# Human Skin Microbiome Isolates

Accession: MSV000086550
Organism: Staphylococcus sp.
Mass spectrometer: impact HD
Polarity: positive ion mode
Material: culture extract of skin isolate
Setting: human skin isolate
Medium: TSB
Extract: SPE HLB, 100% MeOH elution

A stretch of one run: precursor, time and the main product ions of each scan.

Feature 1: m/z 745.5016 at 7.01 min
194.981 [999]
551.503 [174]
552.503 [59]
573.486 [40]
745.500 [139]

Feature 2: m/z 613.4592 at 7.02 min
255.215 [105]
283.250 [95]
311.279 [25]
611.431 [35]
613.459 [999]

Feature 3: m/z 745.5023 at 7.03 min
194.981 [999]
551.500 [130]
552.505 [73]
573.483 [44]
745.502 [158]

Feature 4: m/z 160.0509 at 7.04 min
115.023 [340]
117.026 [280]
118.034 [78]
130.037 [999]
131.042 [138]
132.052 [278]
142.037 [109]
143.045 [401]
144.051 [63]
158.035 [55]
160.050 [350]

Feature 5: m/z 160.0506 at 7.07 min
115.023 [195]
116.030 [73]
117.027 [217]
118.034 [55]
130.036 [999]
131.041 [98]
132.054 [137]
142.040 [52]
143.046 [431]
158.036 [54]
160.050 [275]

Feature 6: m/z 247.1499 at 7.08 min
83.023 [47]
107.028 [58]
120.052 [108]
124.057 [999]
125.062 [70]
148.061 [258]
154.046 [51]
165.089 [119]

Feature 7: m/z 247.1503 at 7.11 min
83.024 [41]
98.025 [85]
107.028 [143]
120.049 [85]
124.057 [999]
125.060 [44]
148.061 [188]
165.089 [109]

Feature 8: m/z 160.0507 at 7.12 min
103.020 [71]
115.024 [235]
117.028 [170]
120.023 [68]
130.036 [999]
131.041 [103]
132.052 [316]
140.022 [50]
142.036 [135]
143.046 [331]
144.049 [60]
146.032 [53]
160.051 [374]

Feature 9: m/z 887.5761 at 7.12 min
194.981 [19]
198.953 [9]
299.247 [27]
300.246 [20]
301.251 [11]
383.227 [10]
437.185 [10]
509.455 [25]
524.469 [13]
645.348 [102]
646.345 [30]
647.360 [14]
725.436 [40]
726.441 [15]
887.577 [999]

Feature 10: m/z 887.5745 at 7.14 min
194.980 [20]
198.953 [20]
299.247 [14]
300.250 [19]
509.454 [27]
525.470 [12]
617.299 [12]
631.332 [17]
645.350 [53]
646.352 [36]
718.478 [11]
725.441 [42]
726.441 [17]
887.574 [999]

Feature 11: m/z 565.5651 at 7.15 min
281.282 [204]
282.266 [999]
283.268 [236]
284.280 [56]
299.293 [222]
300.300 [65]
309.315 [220]
310.299 [899]
311.302 [233]
327.326 [206]
328.330 [56]

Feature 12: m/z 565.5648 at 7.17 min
281.283 [147]
282.266 [999]
283.268 [207]
299.294 [182]
309.315 [91]
310.299 [807]
311.303 [191]
312.311 [50]
327.324 [147]
565.566 [67]

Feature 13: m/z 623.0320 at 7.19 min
269.921 [40]
287.935 [42]
289.930 [86]
290.912 [47]
291.924 [50]
329.948 [45]
331.943 [124]
351.951 [82]
353.947 [42]
393.963 [253]
395.958 [44]
413.970 [133]
415.966 [143]
455.981 [205]
457.976 [65]
475.990 [228]
477.985 [401]
540.004 [999]
541.006 [93]
558.015 [323]
623.031 [791]

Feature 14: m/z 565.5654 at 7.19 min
281.280 [176]
282.266 [943]
283.268 [201]
284.277 [89]
299.292 [203]
309.315 [165]
310.299 [999]
311.302 [295]
312.309 [63]
327.326 [161]
328.330 [53]
565.566 [59]

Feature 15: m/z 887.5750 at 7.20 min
194.981 [29]
198.952 [9]
300.249 [11]
509.450 [12]
524.465 [13]
631.330 [23]
632.333 [27]
645.349 [55]
646.350 [22]
659.370 [23]
725.438 [16]
726.435 [15]
887.574 [999]

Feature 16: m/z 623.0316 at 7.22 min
269.922 [50]
289.930 [68]
331.944 [120]
333.938 [46]
349.955 [40]
351.949 [92]
353.945 [48]
393.963 [233]
395.958 [51]
413.971 [145]
415.966 [149]
455.983 [190]
457.978 [70]
475.989 [216]
477.985 [391]
540.004 [999]
541.005 [79]
558.015 [323]
623.031 [781]

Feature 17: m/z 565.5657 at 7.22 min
281.281 [192]
282.266 [887]
283.267 [171]
299.293 [272]
309.315 [160]
310.299 [999]
311.302 [295]
312.305 [47]
327.326 [166]
328.326 [52]
565.569 [40]

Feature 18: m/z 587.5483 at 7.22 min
233.136 [12]
393.965 [12]
437.185 [24]
531.249 [15]
558.016 [97]
585.480 [17]
586.046 [12]
587.547 [999]

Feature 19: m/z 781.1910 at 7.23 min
149.019 [66]
223.045 [111]
281.036 [65]
284.995 [112]
285.995 [53]
286.993 [49]
299.049 [87]
300.049 [76]
301.047 [84]
355.061 [234]
356.061 [154]
357.058 [240]
358.058 [57]
359.023 [93]
360.020 [57]
361.019 [106]
371.091 [51]
373.088 [99]
429.083 [100]
431.083 [67]
725.438 [53]
781.189 [999]

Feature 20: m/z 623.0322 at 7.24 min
269.922 [46]
287.934 [46]
289.930 [76]
290.913 [40]
331.944 [115]
333.940 [43]
351.951 [82]
353.946 [53]
373.955 [40]
393.963 [200]
395.960 [48]
413.970 [160]
415.966 [132]
455.983 [212]
457.978 [69]
475.989 [231]
477.986 [402]
478.981 [43]
540.004 [999]
541.006 [85]
558.015 [311]
623.031 [818]

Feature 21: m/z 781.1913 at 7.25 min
122.066 [42]
223.045 [90]
225.037 [64]
281.035 [43]
284.996 [74]
285.992 [42]
299.048 [170]
300.049 [58]
301.049 [93]
341.008 [50]
343.006 [41]
355.061 [239]
356.060 [187]
357.058 [219]
359.019 [117]
360.019 [53]
361.018 [80]
371.093 [50]
372.093 [46]
373.090 [89]
431.082 [50]
781.191 [999]

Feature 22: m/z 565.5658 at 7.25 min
281.281 [171]
282.265 [949]
283.269 [248]
299.293 [164]
300.297 [41]
309.314 [131]
310.299 [999]
311.301 [260]
312.306 [45]
327.326 [188]
328.329 [68]

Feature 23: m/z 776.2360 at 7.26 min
167.031 [103]
223.045 [310]
225.025 [157]
266.985 [84]
281.037 [175]
282.038 [78]
284.996 [261]
297.069 [80]
299.048 [516]
300.050 [136]
301.049 [66]
341.007 [126]
355.061 [999]
356.061 [367]
357.059 [188]
359.020 [459]
360.020 [99]
361.019 [92]
371.092 [271]
372.093 [141]
429.083 [164]
430.084 [105]

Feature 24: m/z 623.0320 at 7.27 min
269.922 [43]
289.930 [70]
290.914 [52]
291.926 [53]
329.947 [57]
331.942 [118]
333.939 [44]
351.949 [103]
353.946 [56]
373.956 [49]
393.963 [255]
395.958 [47]
413.970 [157]
415.967 [140]
455.982 [219]
457.978 [68]
475.989 [235]
477.985 [388]
540.004 [999]
541.005 [98]
558.015 [333]
623.031 [854]

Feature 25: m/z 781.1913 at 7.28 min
105.038 [49]
122.066 [46]
223.045 [96]
225.029 [47]
281.036 [56]
284.998 [62]
286.994 [50]
299.048 [99]
300.050 [95]
301.049 [79]
355.061 [215]
356.059 [173]
357.058 [176]
358.059 [73]
359.020 [71]
361.018 [70]
371.091 [79]
373.089 [66]
430.083 [47]
431.082 [102]
607.389 [52]
781.191 [999]

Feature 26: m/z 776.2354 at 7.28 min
149.019 [83]
223.044 [435]
225.024 [116]
266.985 [105]
281.036 [163]
284.996 [241]
297.068 [98]
299.049 [499]
300.051 [147]
301.047 [94]
341.008 [149]
355.060 [999]
356.061 [413]
357.058 [233]
359.018 [428]
360.020 [153]
371.094 [385]
372.093 [116]
373.090 [97]
429.082 [219]
430.082 [96]
431.082 [79]

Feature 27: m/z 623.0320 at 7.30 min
125.961 [43]
269.922 [61]
287.933 [51]
289.929 [82]
290.915 [48]
329.948 [48]
331.943 [119]
333.940 [58]
351.951 [96]
353.946 [47]
373.956 [46]
393.963 [226]
413.970 [173]
415.966 [145]
455.981 [212]
457.978 [71]
475.989 [246]
477.986 [417]
540.004 [999]
541.007 [79]
558.015 [345]
623.032 [849]

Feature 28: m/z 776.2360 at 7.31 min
223.045 [397]
224.044 [123]
225.023 [170]
266.981 [106]
281.038 [133]
284.995 [180]
285.997 [87]
297.068 [119]
299.049 [587]
300.048 [154]
341.008 [168]
355.061 [999]
356.060 [528]
357.057 [297]
359.021 [499]
360.017 [170]
371.090 [222]
372.092 [90]
373.086 [110]
429.081 [299]
430.084 [122]
445.115 [112]

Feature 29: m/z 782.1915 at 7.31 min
73.009 [67]
105.038 [226]
122.066 [216]
124.058 [85]
198.952 [139]
301.044 [150]
355.058 [112]
356.057 [92]
357.059 [199]
358.054 [67]
361.012 [116]
362.020 [80]
495.261 [139]
509.457 [86]
523.463 [140]
551.335 [183]
607.393 [193]
608.398 [78]
663.457 [138]
725.435 [208]
726.446 [71]
782.194 [999]

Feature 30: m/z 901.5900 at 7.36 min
190.881 [13]
194.983 [29]
537.484 [15]
538.485 [13]
617.308 [16]
645.348 [58]
646.351 [23]
647.355 [12]
659.360 [41]
901.591 [999]

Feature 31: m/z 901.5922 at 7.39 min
194.985 [14]
198.950 [10]
299.244 [12]
365.097 [8]
405.131 [9]
538.490 [16]
617.313 [31]
618.322 [7]
645.343 [47]
646.358 [28]
659.364 [30]
660.360 [8]
673.369 [7]
687.409 [11]
739.451 [7]
767.489 [8]
901.591 [999]

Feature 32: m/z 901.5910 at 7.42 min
194.979 [31]
299.236 [19]
538.487 [17]
617.319 [37]
645.340 [44]
659.357 [29]
725.442 [39]
901.591 [999]

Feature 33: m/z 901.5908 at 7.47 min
194.982 [40]
437.186 [16]
617.324 [29]
645.344 [42]
659.379 [21]
660.373 [26]
901.590 [999]

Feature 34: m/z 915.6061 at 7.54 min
194.983 [45]
284.810 [13]
645.347 [59]
646.367 [26]
673.374 [35]
674.385 [15]
915.607 [999]

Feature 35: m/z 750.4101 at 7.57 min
709.383 [999]
710.385 [443]
711.383 [510]
712.385 [219]

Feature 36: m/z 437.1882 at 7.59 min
267.100 [81]
289.202 [50]
303.106 [85]
435.186 [105]
435.249 [74]
437.188 [999]

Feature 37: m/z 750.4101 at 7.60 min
709.385 [999]
710.386 [517]
711.383 [480]
712.383 [261]
713.383 [59]

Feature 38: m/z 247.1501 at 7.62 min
107.029 [99]
120.051 [100]
124.057 [999]
125.058 [74]
148.060 [270]
154.048 [45]
165.089 [60]

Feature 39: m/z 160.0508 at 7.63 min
115.024 [283]
117.027 [213]
118.033 [75]
130.037 [999]
131.042 [83]
132.052 [270]
142.037 [94]
143.045 [247]
158.033 [54]
160.048 [291]

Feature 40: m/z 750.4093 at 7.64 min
194.982 [66]
709.383 [999]
710.384 [509]
711.382 [610]
712.385 [180]
713.384 [67]

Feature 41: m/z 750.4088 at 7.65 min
194.981 [48]
709.383 [999]
710.386 [432]
711.382 [572]
712.385 [227]

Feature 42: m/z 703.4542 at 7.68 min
194.982 [999]
509.453 [176]
510.458 [71]
531.436 [53]
703.456 [191]

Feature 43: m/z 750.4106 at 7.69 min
194.982 [43]
709.383 [999]
710.385 [508]
711.382 [577]
712.383 [231]
713.389 [41]

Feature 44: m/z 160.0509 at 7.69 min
103.020 [54]
115.023 [226]
117.026 [263]
120.022 [48]
130.037 [999]
131.040 [59]
132.054 [180]
142.038 [132]
143.046 [257]
160.049 [371]

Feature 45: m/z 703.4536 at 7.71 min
194.982 [999]
195.984 [40]
509.452 [202]
510.455 [84]
703.455 [159]

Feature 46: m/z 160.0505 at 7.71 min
115.023 [148]
117.026 [157]
130.036 [999]
131.040 [148]
132.052 [208]
133.057 [57]
142.038 [68]
143.046 [285]
160.051 [362]

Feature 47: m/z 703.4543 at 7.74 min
194.982 [999]
509.452 [171]
510.459 [65]
703.457 [146]

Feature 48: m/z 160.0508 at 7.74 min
103.021 [70]
115.025 [140]
117.029 [127]
118.036 [47]
130.036 [999]
131.041 [82]
132.052 [249]
142.038 [98]
143.046 [201]
158.035 [58]
160.051 [421]

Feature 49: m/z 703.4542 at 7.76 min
194.981 [999]
195.987 [62]
509.453 [174]
510.455 [72]
703.452 [207]

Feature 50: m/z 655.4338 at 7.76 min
244.112 [88]
255.119 [45]
269.231 [39]
283.250 [84]
417.231 [41]
443.281 [43]
445.265 [250]
446.273 [106]
460.290 [944]
461.291 [278]
655.433 [999]

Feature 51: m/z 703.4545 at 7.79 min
194.982 [999]
509.453 [171]
510.464 [48]
703.456 [159]

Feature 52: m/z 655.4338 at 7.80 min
283.252 [108]
297.265 [91]
311.279 [79]
445.265 [184]
446.265 [172]
460.290 [951]
461.293 [335]
462.298 [39]
537.487 [79]
655.434 [999]

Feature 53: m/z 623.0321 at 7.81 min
125.962 [54]
287.932 [51]
289.929 [78]
290.915 [51]
291.926 [44]
331.944 [141]
333.938 [49]
351.949 [91]
353.945 [49]
393.962 [273]
395.961 [56]
413.970 [126]
415.967 [157]
455.981 [193]
457.979 [71]
475.988 [258]
477.985 [405]
478.980 [46]
540.003 [999]
541.004 [95]
558.016 [322]
623.031 [833]

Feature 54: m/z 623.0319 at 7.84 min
125.962 [66]
269.923 [50]
289.929 [83]
290.913 [50]
291.926 [48]
311.936 [60]
329.949 [42]
331.943 [106]
351.950 [93]
353.946 [43]
393.962 [244]
413.969 [137]
415.967 [147]
455.982 [186]
457.977 [72]
475.988 [225]
477.985 [412]
478.987 [51]
540.003 [999]
541.003 [76]
558.014 [306]
623.031 [823]

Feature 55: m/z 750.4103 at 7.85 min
693.347 [42]
709.383 [999]
710.386 [515]
711.383 [609]
712.385 [244]
713.385 [45]

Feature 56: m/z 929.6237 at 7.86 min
929.231 [43]
929.619 [999]

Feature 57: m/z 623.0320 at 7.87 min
287.935 [52]
289.930 [100]
290.915 [43]
291.927 [52]
331.943 [118]
351.950 [105]
352.934 [44]
353.947 [50]
373.958 [47]
393.964 [239]
395.959 [42]
413.970 [130]
415.965 [153]
455.982 [204]
457.978 [63]
475.989 [240]
477.986 [392]
540.004 [999]
541.007 [105]
558.015 [341]
559.017 [43]
623.032 [838]

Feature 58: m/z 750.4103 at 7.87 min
709.383 [999]
710.385 [514]
711.382 [521]
712.384 [236]

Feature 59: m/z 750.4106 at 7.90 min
709.383 [999]
710.386 [524]
711.382 [567]
712.386 [245]
713.389 [42]

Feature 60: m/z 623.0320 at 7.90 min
125.963 [41]
269.922 [40]
274.916 [47]
287.933 [45]
289.929 [77]
329.950 [41]
331.943 [115]
351.950 [101]
353.948 [47]
393.964 [208]
395.961 [52]
413.969 [138]
415.967 [128]
455.983 [198]
457.980 [41]
475.988 [226]
477.984 [405]
540.004 [999]
541.009 [96]
558.015 [337]
623.032 [892]
